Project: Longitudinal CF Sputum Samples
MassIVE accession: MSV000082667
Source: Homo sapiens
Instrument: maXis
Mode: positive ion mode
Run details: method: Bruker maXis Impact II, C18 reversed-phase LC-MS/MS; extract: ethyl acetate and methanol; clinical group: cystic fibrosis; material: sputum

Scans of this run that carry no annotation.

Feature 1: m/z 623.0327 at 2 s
331.9476 8
373.9611 15
393.9685 27
415.9681 17
455.9781 15
475.9933 15
477.9894 43
478.9746 11
494.0117 6
540.0005 100
541.0047 13
558.0125 15
623.0353 98

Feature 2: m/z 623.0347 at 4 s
289.9437 10
393.9766 13
415.9657 10
455.9861 14
475.9911 11
477.9949 27
540.0060 70
558.0168 39
559.0215 13
623.0331 100

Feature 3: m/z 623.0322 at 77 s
291.9353 7
331.9529 10
353.9593 7
393.9673 12
413.9772 11
415.9728 9
455.9804 16
475.9917 22
477.9876 47
478.9894 7
540.0029 100
541.0286 8
558.0125 30
623.0351 85

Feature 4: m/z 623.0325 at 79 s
331.9525 12
353.9531 10
393.9669 12
413.9751 9
415.9723 9
455.9933 23
457.9763 11
475.9953 16
476.9961 10
477.9900 21
540.0059 100
541.0119 17
558.0106 37
623.0328 100

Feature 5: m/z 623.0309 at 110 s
248.9789 6
393.9663 16
394.9767 5
413.9874 7
415.9730 12
455.9754 7
457.9942 5
475.9909 8
477.9893 37
521.0244 5
540.0092 90
541.0115 8
558.0172 15
623.0292 100

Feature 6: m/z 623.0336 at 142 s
270.9733 8
351.9629 15
393.9664 18
413.9809 14
415.9678 11
455.9926 28
456.9974 8
457.9864 8
475.9917 27
477.9915 36
478.9937 9
540.0044 77
558.0278 21
623.0330 100

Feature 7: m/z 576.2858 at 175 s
110.0718 15
129.0999 12
187.0745 7
203.1033 16
217.1308 8
229.1561 10
234.1430 8
323.2356 7
348.1641 12
349.1752 7
350.1679 7
472.2383 7
508.2676 7
576.2860 100

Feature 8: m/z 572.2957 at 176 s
129.1019 28
203.1028 46
227.0690 11
227.1024 13
229.1184 12
229.1545 100
230.1105 15
245.0781 19
313.1788 16
337.6822 13
442.2260 12
507.2670 16
554.3287 13
572.2982 19

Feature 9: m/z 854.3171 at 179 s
277.1167 17
294.1460 30
414.1284 28
515.2391 17
543.1619 21
561.1861 28
578.2012 16
671.2287 28
689.2350 48
689.2989 17
690.2388 23
852.3845 22
852.4362 26
854.3074 100

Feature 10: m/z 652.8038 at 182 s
129.1041 16
156.0748 7
201.0865 9
211.1416 7
229.1150 8
259.0898 7
276.1573 9
373.1659 10
531.1812 7
616.7828 7
649.8490 7
650.3183 9
651.2828 18
652.8024 100

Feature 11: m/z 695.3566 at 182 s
129.1052 16
215.1413 25
231.1101 17
285.1939 20
407.1906 15
553.7379 12
566.0364 13
573.0408 25
676.0757 14
687.3306 15
692.3540 19
693.3147 18
693.3448 15
695.3545 100

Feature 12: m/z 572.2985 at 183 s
129.1017 36
203.1018 69
229.1534 100
231.0990 73
291.1445 40
313.1844 50
407.6975 31
416.1942 33
442.2260 52
456.2081 36
464.7185 44
507.2673 52
543.2728 43
572.2998 40

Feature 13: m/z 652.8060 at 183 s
129.1022 19
203.1007 8
215.1384 7
226.1189 7
235.1082 9
244.1290 9
388.1009 7
464.7326 6
472.2044 7
507.2571 7
618.5945 6
643.8005 6
651.2816 23
652.8040 100

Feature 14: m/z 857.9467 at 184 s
168.0727 12
428.2469 11
705.2731 11
721.2851 13
779.7565 11
834.4170 12
854.3239 11
854.4240 11
855.2863 11
855.3455 16
855.4304 23
856.3215 11
856.4090 13
857.9383 100

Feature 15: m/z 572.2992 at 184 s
129.1035 67
203.1019 98
229.1542 92
230.1111 44
231.0993 100
291.1460 83
313.1857 46
337.6921 45
416.1948 42
442.2264 48
455.7105 45
456.2108 53
464.7220 98
507.2635 69

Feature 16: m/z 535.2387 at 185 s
120.0819 31
129.1012 36
173.0901 23
182.0824 26
185.0972 20
229.1143 20
235.1088 100
243.1418 21
263.1380 25
273.1302 21
291.1395 22
447.8744 21
496.2418 20
527.5036 20

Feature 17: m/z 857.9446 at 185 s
256.0828 9
297.1384 8
546.2148 8
551.2379 9
573.7554 8
615.7884 9
630.2486 8
709.3809 10
854.3784 9
855.2979 11
855.4080 17
856.3397 15
856.3950 9
857.9486 100

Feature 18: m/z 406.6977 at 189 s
86.0950 26
129.1048 23
136.0741 44
159.0895 18
166.0636 29
166.0851 18
197.1302 39
201.1178 22
215.1369 39
235.1178 100
236.1234 24
284.1213 21
336.1577 19
398.1766 23

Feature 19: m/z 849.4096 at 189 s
213.0910 8
348.1678 7
396.1949 6
454.1650 4
502.2533 24
530.2435 4
560.2426 6
661.2796 5
662.2960 5
718.3137 7
732.3058 6
807.9991 9
817.3120 5
849.4063 100

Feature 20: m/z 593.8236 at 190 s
129.1031 37
229.1163 76
230.1184 25
258.1072 31
406.7298 30
415.2426 29
462.2570 34
470.7665 27
483.3297 29
526.2789 27
535.2810 64
535.7874 27
576.3225 26
593.8223 100

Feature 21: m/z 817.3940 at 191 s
136.0771 13
187.1454 11
213.0807 12
284.1219 16
314.1284 12
401.2122 21
403.1799 100
405.1912 14
502.2509 13
516.2720 25
523.2868 12
683.2800 12
813.3637 16
817.4006 38

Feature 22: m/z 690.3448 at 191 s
173.0941 22
185.0919 33
185.1276 30
187.1406 22
201.1221 25
203.1003 26
244.1647 24
321.1538 24
339.1670 26
387.2200 56
435.1884 100
474.2532 22
688.3959 29
690.3376 42

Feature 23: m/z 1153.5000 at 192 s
204.0897 6
484.3033 6
508.2422 7
510.2952 9
607.3444 5
644.2795 9
700.2573 5
709.3148 5
815.1770 5
842.3690 7
862.4088 5
941.3165 5
1147.4010 5
1153.4998 100

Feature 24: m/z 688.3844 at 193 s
110.0712 16
116.0708 22
129.0984 18
155.0827 20
201.1235 32
215.1390 40
241.0923 18
252.1360 16
270.1459 30
387.2250 100
388.2275 27
474.2574 24
554.2868 19
572.3043 17

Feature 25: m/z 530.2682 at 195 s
120.0786 16
129.1038 8
132.1020 11
136.0741 17
159.0928 8
199.1808 11
201.1233 8
215.1364 20
229.1217 8
263.1388 18
268.1364 12
273.1305 8
528.2908 9
530.2731 100

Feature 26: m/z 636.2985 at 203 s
136.0759 39
146.0642 17
197.1286 27
201.1225 100
229.1194 38
242.1492 36
244.0933 25
245.1838 24
263.1037 20
285.1934 21
294.1799 19
328.1328 27
355.1587 18
376.1306 18

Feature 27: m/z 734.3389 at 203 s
129.1027 7
136.0782 7
215.1361 5
585.2531 7
619.2407 6
651.3307 9
676.3024 6
693.3469 5
713.3410 7
731.3679 7
731.9890 8
732.3354 9
732.8215 7
734.3386 100

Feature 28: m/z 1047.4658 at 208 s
204.0940 9
274.0994 16
282.1541 8
302.0965 8
366.1708 10
779.3904 8
835.0692 10
846.9519 9
912.4039 9
926.7101 10
1024.5897 9
1044.5366 11
1045.5292 13
1047.4622 100

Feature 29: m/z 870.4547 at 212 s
398.1644 55
399.1628 18
497.2304 42
511.2431 16
622.2858 15
628.3279 100
629.3320 50
630.3428 18
640.2876 25
721.3516 24
739.3563 72
740.3521 15
867.4332 15
870.4539 80

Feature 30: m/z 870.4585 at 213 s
287.1331 12
398.1661 39
399.1641 9
497.2360 30
612.3143 9
622.2788 19
628.3284 100
629.3325 35
640.2955 15
641.2899 12
721.3511 16
739.3560 36
740.3646 16
870.4593 63

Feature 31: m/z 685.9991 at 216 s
197.1284 57
201.1281 40
229.1549 77
327.1338 37
345.1392 85
440.2129 98
441.2182 46
458.2227 100
522.2908 39
563.7845 35
588.2958 53
679.8631 61
679.9865 47
680.3460 62

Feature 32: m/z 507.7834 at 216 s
86.0973 48
120.0795 22
129.1009 56
136.0721 21
159.0919 36
173.1292 72
201.1242 77
215.1397 100
216.1463 26
229.1146 22
277.1149 32
279.1724 24
302.1709 21
500.2708 29

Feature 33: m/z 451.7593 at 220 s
86.0959 26
120.0816 41
129.0993 19
166.0829 20
173.1268 100
185.0604 18
185.0945 20
201.1228 46
202.0830 19
243.1407 18
249.1216 27
298.1368 18
401.2244 18
417.2473 22

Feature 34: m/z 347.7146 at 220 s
110.0711 31
111.0755 20
132.1012 22
136.0736 24
178.1303 22
199.1798 26
206.1277 24
223.1556 49
233.1413 31
251.1480 100
252.1540 21
302.1556 26
322.1877 18
344.1753 20

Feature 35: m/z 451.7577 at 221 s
86.1011 13
120.0794 13
173.1294 100
185.0990 12
187.1402 11
202.0824 11
229.1521 20
230.0743 15
254.1628 15
351.6969 11
386.1862 10
401.2230 15
417.2386 12
449.2461 12

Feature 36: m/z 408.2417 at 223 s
120.0816 54
129.1014 47
136.0760 100
197.1262 34
201.1193 43
237.1370 45
240.1351 36
254.1580 67
326.1697 69
342.6940 86
367.2436 47
373.2312 36
384.2023 46
401.2272 83

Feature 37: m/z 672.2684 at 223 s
158.0623 16
166.0835 17
183.1469 30
202.0804 17
215.1360 16
221.0723 31
229.1553 17
249.0683 42
258.1036 16
267.1370 17
268.1385 17
332.1618 16
378.1147 23
672.2681 100

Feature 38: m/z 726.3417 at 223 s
129.1020 9
166.0844 3
187.1091 3
226.1131 5
229.1574 4
244.1277 6
258.1445 3
294.1828 5
399.2232 2
613.3481 5
723.0164 3
723.3702 3
724.3646 4
726.3379 100

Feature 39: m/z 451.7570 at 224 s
120.0792 9
173.1277 100
174.1313 12
201.1230 22
230.0752 15
237.1365 13
254.1631 14
271.1829 9
302.1659 17
351.6984 23
352.2004 10
384.2020 11
401.2316 14
417.2482 15

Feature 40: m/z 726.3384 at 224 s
129.1016 7
166.0866 4
187.1051 5
229.1537 9
244.1288 8
254.0569 5
294.1757 7
613.3521 8
717.3419 6
723.3229 4
723.3710 5
723.7100 5
724.3287 6
726.3362 100

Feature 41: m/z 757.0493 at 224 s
185.1647 6
187.1077 100
188.1097 9
288.1530 19
401.2372 5
558.2972 5
614.8472 10
615.3360 6
615.8408 5
665.3660 22
665.8647 14
666.3772 7
749.4097 7
749.9062 7

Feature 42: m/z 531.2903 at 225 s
120.0807 7
169.1311 4
187.1401 6
215.1385 45
217.0801 5
217.1424 6
229.1161 5
276.0411 100
277.0436 14
278.0383 10
294.0512 5
362.2029 5
399.2182 5
408.2412 4

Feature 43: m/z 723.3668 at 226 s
129.1020 17
185.1644 100
186.1658 13
213.1578 93
214.1652 17
229.1542 40
263.1495 15
316.1133 14
429.2001 18
652.3155 13
717.3547 16
720.3863 19
721.3901 13
723.3652 58

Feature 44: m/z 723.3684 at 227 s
185.1647 97
186.1681 21
213.1591 100
215.1433 14
300.1901 12
316.1172 12
316.1490 13
607.8116 17
690.6720 16
717.0228 24
717.3766 16
717.6891 17
721.6761 12
723.3658 53

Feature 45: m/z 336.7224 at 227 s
132.1014 23
143.1164 11
157.1085 14
169.1123 19
197.1023 18
214.1298 43
231.1539 13
282.1924 28
283.1941 13
299.2180 100
300.2213 25
310.1902 13
326.2274 26
327.2200 51

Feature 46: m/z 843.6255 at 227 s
388.0959 7
415.2396 21
430.1612 8
459.2423 12
543.2883 8
623.2515 9
623.3120 7
641.3085 7
688.6313 6
826.3826 7
840.3682 6
841.3893 7
841.8170 7
843.6273 100

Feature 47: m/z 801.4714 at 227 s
229.1522 32
252.1326 23
270.1405 21
302.1789 20
369.2127 25
456.2402 23
500.3060 100
553.3004 34
571.3074 40
572.3090 26
587.3343 28
652.3706 25
670.3745 63
801.4781 56

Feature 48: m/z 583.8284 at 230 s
189.1218 78
200.1020 73
212.1005 56
214.1166 29
229.1534 37
242.1490 28
317.1798 43
325.1829 58
385.2162 36
413.2121 55
524.2816 57
525.2854 31
526.2982 100
527.2993 29

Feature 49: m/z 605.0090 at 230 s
120.0819 27
226.1165 37
229.1503 19
244.0968 17
245.0938 17
279.1666 16
358.1764 19
553.2679 23
556.7950 17
599.3367 16
602.8049 85
603.2983 92
603.3582 15
605.0125 100

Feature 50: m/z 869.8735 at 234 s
204.0929 13
279.1317 88
280.1369 16
407.1871 20
843.1143 27
843.8842 12
844.8857 13
850.4299 15
866.3898 14
867.1237 13
867.4715 14
867.6240 13
867.6648 13
869.8750 100

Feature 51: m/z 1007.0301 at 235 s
135.0675 4
244.1288 15
245.1290 6
263.1560 5
274.0859 6
342.2430 5
623.7770 7
632.3052 5
833.4985 4
881.8913 5
976.1240 4
1004.4635 7
1005.4551 5
1007.0347 100

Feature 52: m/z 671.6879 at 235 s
120.0792 18
130.0667 19
136.0744 18
159.0919 24
263.1372 100
264.1428 14
323.1717 13
457.2583 17
544.3016 9
585.3026 9
669.3009 22
669.7013 10
669.8447 12
671.6873 13

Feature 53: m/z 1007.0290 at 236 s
244.1312 8
268.1412 8
368.1339 5
614.3383 5
703.3796 6
769.3517 5
826.3672 5
843.8957 6
852.8531 6
859.9188 5
915.4783 5
916.3636 5
1004.5274 18
1007.0291 100

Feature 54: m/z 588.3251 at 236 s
86.0975 17
120.0788 51
199.1801 50
215.1369 29
227.1722 33
233.1626 100
234.1695 34
261.1575 32
344.1428 55
457.2231 17
460.2415 23
529.7912 22
573.3428 25
588.3170 39

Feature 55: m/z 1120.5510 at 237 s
287.1294 3
366.1453 3
497.2596 3
628.3257 25
629.3323 12
630.3276 5
741.4194 4
742.3983 4
890.3860 11
989.4666 11
990.4525 5
991.4838 5
1103.5305 5
1120.5529 100

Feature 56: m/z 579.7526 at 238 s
120.0808 28
159.0904 23
229.1503 31
259.0722 29
318.1797 25
353.1771 25
451.1696 23
464.6750 25
473.6829 20
514.2116 21
523.2121 33
556.7935 24
576.3592 35
579.7533 100

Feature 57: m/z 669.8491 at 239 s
120.0809 50
129.1019 18
166.0865 24
227.1021 18
229.1579 14
263.1381 100
264.1442 16
313.1543 56
314.1628 13
513.7822 13
539.2499 23
573.8102 13
587.2966 14
669.8462 24

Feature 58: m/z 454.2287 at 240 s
120.0823 22
132.1015 41
199.1787 29
202.0830 18
227.1736 17
229.1545 100
230.0772 59
230.1589 14
231.1718 19
250.1238 13
272.1634 20
277.1161 25
343.1581 60
344.1624 21

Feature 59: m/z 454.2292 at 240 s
86.0962 12
113.0690 24
114.0573 15
120.0821 17
132.1015 22
184.0739 14
197.1279 15
199.1808 18
226.1171 11
229.1556 100
230.0781 79
277.1200 13
325.1495 13
343.1625 30

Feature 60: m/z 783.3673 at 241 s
183.1492 31
211.1414 44
229.1543 17
241.0807 21
318.1771 15
369.1433 85
370.1461 27
415.2353 100
416.2327 31
438.1967 22
466.1901 83
467.1898 23
551.2720 33
579.2783 45

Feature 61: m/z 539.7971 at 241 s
118.0917 11
129.1042 17
173.1243 15
189.1232 11
212.1070 21
263.1358 28
297.1532 100
325.1504 62
325.1809 27
326.1570 21
410.2349 10
453.2451 39
506.2794 11
524.2864 12

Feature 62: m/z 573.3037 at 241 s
120.0825 31
129.1033 22
166.0869 32
201.1218 100
202.1264 27
212.1009 18
213.1570 19
227.1784 30
229.1175 30
466.2213 21
497.2707 43
497.6070 31
497.9431 18
573.2996 20

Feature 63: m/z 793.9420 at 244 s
229.1544 19
245.1269 12
289.1932 12
505.2175 12
663.3054 12
685.6695 12
715.4752 12
719.3107 14
729.2859 11
763.7241 11
784.1046 11
790.4344 20
791.4562 16
793.9400 100

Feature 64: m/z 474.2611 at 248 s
129.1015 40
130.0860 36
136.0746 100
147.1106 45
200.1379 36
217.1317 49
235.1063 37
243.1130 33
253.1643 87
278.1471 53
314.1331 30
391.2379 32
439.2423 30
452.3005 32

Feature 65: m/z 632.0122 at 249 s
86.0959 16
130.0963 6
147.1118 9
215.1398 10
229.1513 7
244.1664 7
263.1370 11
278.1578 9
315.1581 7
557.2629 7
602.2852 6
629.3447 8
630.4995 7
632.0080 100

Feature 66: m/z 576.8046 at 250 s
120.0806 74
121.0834 6
219.1488 100
220.1522 21
230.0764 12
247.1439 33
288.2002 8
300.1544 9
362.2071 10
416.1870 5
476.2163 14
564.3126 23
565.3154 15
576.8113 17

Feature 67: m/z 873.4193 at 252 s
388.0953 22
389.0986 13
473.1898 25
501.1818 39
502.1793 12
503.1881 7
554.2092 11
572.2170 100
573.2214 17
574.2236 13
643.2629 52
644.2556 17
756.3445 16
757.3360 8

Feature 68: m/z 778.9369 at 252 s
229.1172 22
229.1540 31
342.1995 29
386.2601 22
441.2692 46
496.3090 30
535.2877 25
553.2952 100
560.3377 24
588.3439 35
590.3442 21
665.3718 21
686.9288 20
778.9305 89

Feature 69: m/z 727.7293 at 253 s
187.1428 100
201.1289 6
215.1399 25
216.1424 10
219.1386 7
303.1484 6
330.1654 13
436.7832 11
534.2635 8
591.2759 7
594.1107 7
660.9549 6
721.3876 14
727.7309 23

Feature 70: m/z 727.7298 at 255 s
86.0963 12
120.0790 8
130.0680 7
143.1202 6
187.1445 100
188.1473 15
215.1390 36
243.1395 7
330.1647 17
377.1344 7
557.3408 8
614.3441 6
725.0898 7
727.7289 48

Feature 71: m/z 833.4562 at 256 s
215.1390 79
486.2655 25
558.3052 36
584.8223 100
585.3187 86
585.8201 32
614.3517 41
614.8366 36
665.3665 67
665.8710 60
800.4271 41
801.4272 30
831.4289 31
831.9338 38

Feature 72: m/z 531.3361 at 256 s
120.0769 13
129.1030 18
157.0967 11
187.1440 100
199.1029 12
215.1378 42
226.1539 13
227.1720 14
233.1519 12
268.1329 12
272.1565 15
302.1754 13
339.1649 9
369.2173 16

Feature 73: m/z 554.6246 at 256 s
120.0808 54
184.0684 20
213.1562 15
230.0765 78
258.1010 15
260.1045 13
276.1327 100
343.1623 38
390.2289 16
435.2002 16
517.3038 27
522.3037 19
522.8019 15
527.2823 13

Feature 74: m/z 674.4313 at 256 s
187.1434 100
201.1279 11
215.1354 19
229.1538 20
302.1669 36
359.1921 12
489.5475 12
540.7017 11
571.2101 11
574.0383 12
596.7175 12
602.7299 14
603.0443 12
668.7596 14

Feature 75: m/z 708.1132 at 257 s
129.1027 29
187.1451 42
188.1446 18
215.1371 100
229.1182 18
302.1712 41
359.1771 16
607.3966 37
637.0599 23
659.8471 16
694.4057 20
702.4381 18
704.7535 16
708.1221 34

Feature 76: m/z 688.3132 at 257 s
104.0515 14
159.0912 100
160.0949 14
229.1558 17
240.0976 59
290.1302 16
295.1364 14
301.1535 65
318.1302 27
318.1781 44
371.1367 55
529.2126 26
557.2099 32
558.2223 23

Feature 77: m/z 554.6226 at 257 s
86.0957 35
120.0816 76
159.0929 31
184.0714 24
185.1278 20
202.0820 41
213.0494 18
230.0746 68
248.1391 23
276.1334 100
279.1733 22
320.8463 32
487.2571 21
522.7960 25

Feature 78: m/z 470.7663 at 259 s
86.0968 36
120.0799 100
141.0691 36
159.0891 55
173.1270 46
174.1296 53
197.1258 73
225.1209 68
240.1326 38
254.1596 41
312.1579 64
371.8634 35
411.2533 41
419.2385 97

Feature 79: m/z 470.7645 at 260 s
173.1301 30
197.1283 100
225.1281 34
227.1746 34
237.1379 30
238.1375 41
254.1619 51
263.1378 35
312.1543 33
379.2321 35
384.2032 45
401.2221 29
402.2184 26
419.2392 29

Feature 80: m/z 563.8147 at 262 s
86.0945 100
98.0584 75
131.0828 62
173.1282 68
205.1219 92
225.1252 70
239.1615 62
302.1743 72
312.1676 90
343.1942 60
373.2455 75
397.2477 66
449.9957 68
539.5023 60

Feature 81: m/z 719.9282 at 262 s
229.1584 39
246.0861 92
359.1728 100
360.1823 31
444.2567 27
472.2577 59
473.2624 40
543.3319 35
554.2971 26
571.3292 96
572.3265 29
717.7465 33
718.0724 43
718.4059 22

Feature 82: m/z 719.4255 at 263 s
246.0886 54
359.1747 78
440.2849 20
455.2314 15
458.2406 23
472.2606 100
473.2562 29
526.2985 16
543.3156 21
571.3280 92
572.3283 15
587.2709 13
717.4171 22
719.4205 43

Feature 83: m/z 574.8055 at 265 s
86.0962 13
173.1300 7
187.1107 7
200.1492 6
200.1852 7
302.1683 6
304.7051 6
312.1574 8
352.7057 6
511.1806 6
525.2697 15
565.7900 9
565.9010 6
574.8058 100

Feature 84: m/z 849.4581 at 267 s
248.0131 11
364.1566 12
574.2852 29
668.3823 15
670.4094 14
725.3984 11
767.3449 11
784.3840 17
802.3453 11
808.0046 20
815.5015 16
825.9290 11
847.4261 15
849.4552 100

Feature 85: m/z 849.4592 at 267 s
249.1255 9
525.6086 7
559.2403 10
574.2911 42
575.2796 17
577.2917 10
656.6924 7
671.2922 11
791.4224 13
808.0023 9
808.9965 10
815.4633 23
846.9279 12
849.4569 100

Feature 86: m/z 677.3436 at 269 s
174.0882 52
202.0805 58
219.1486 25
321.1544 26
331.1440 38
349.1463 79
350.1577 21
448.2168 36
563.2465 23
564.3134 69
565.3196 25
576.7995 30
668.8419 22
677.3415 100

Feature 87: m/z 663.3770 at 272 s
159.0924 15
173.1284 100
201.1241 15
212.1054 16
262.0865 19
375.1664 16
428.2836 28
442.2628 16
443.2689 12
464.7995 15
488.2556 16
587.3215 36
591.3372 31
645.8200 13

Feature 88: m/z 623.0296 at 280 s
129.1002 31
181.0959 11
187.1461 56
268.9815 12
272.1626 13
331.9478 12
351.9634 12
353.9509 16
393.9724 12
455.9862 12
477.9867 30
540.0007 60
558.0088 20
623.0325 100

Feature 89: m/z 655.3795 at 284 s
86.0975 17
212.1009 40
228.1354 17
246.0886 51
325.1851 38
341.2202 20
359.1734 93
360.1722 25
442.2647 100
472.2539 65
543.3381 20
571.3231 64
572.3326 17
622.3656 22

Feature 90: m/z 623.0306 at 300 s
129.1008 15
171.1079 9
269.9297 10
329.9622 12
331.9576 11
393.9789 12
402.6875 11
415.9682 10
430.3674 9
455.9884 14
477.9938 21
523.1583 11
540.0061 100
623.0290 98

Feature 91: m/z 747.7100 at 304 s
104.0525 13
202.0802 20
229.0646 13
246.0884 48
333.1219 28
480.1968 11
605.5479 16
660.3541 26
660.8602 15
703.3730 14
741.3638 13
741.7021 17
742.0312 24
747.7117 100
